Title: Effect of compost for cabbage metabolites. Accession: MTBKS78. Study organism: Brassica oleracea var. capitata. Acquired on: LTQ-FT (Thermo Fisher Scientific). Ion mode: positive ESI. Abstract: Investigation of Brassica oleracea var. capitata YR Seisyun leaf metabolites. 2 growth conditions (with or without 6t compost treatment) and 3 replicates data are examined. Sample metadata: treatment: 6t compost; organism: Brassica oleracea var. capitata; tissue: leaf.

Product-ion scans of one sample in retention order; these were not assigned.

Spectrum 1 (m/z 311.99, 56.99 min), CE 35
283.99 100
283.09 17
270.01 55
269.16 7
249.03 5
248.04 28
247.10 21
246.08 54
245.20 6
211.18 6
210.13 6
206.08 10
203.98 20
177.11 6

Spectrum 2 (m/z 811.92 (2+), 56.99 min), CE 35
1222.55 5
1166.54 6
1165.57 13
1164.48 6
1066.52 6
802.18 5
793.64 7
788.59 16
738.01 8
737.01 100
723.14 10
680.89 15
680.23 34
666.25 7

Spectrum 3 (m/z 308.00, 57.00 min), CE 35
279.99 100
265.87 57
245.09 14
244.04 84
238.07 2
222.95 3
209.09 8
208.17 8
202.03 31
180.09 2
175.10 9

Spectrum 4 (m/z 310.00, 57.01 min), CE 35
281.97 100
268.03 51
247.11 8
246.05 57
245.22 6
244.03 27
211.25 3
210.24 3
209.08 6
208.14 5
203.93 15
202.07 8
177.02 4
175.09 3

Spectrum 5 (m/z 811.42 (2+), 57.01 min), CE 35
1222.62 8
1166.66 10
1165.54 20
1164.59 7
1066.62 8
793.49 14
789.10 8
788.26 19
737.48 35
736.75 100
722.97 17
680.45 54
679.83 19
666.10 12

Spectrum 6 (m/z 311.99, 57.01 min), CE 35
284.03 100
269.89 51
268.88 4
249.05 3
248.03 25
247.15 14
246.02 52
242.12 3
226.89 3
211.15 4
210.24 5
206.11 8
204.03 20
177.01 6

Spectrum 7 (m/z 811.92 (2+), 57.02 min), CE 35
1222.60 9
1166.59 7
1165.58 20
1164.62 9
1066.48 8
802.18 8
793.67 8
788.60 23
737.52 45
736.78 100
722.84 11
680.84 18
680.20 45
666.36 12
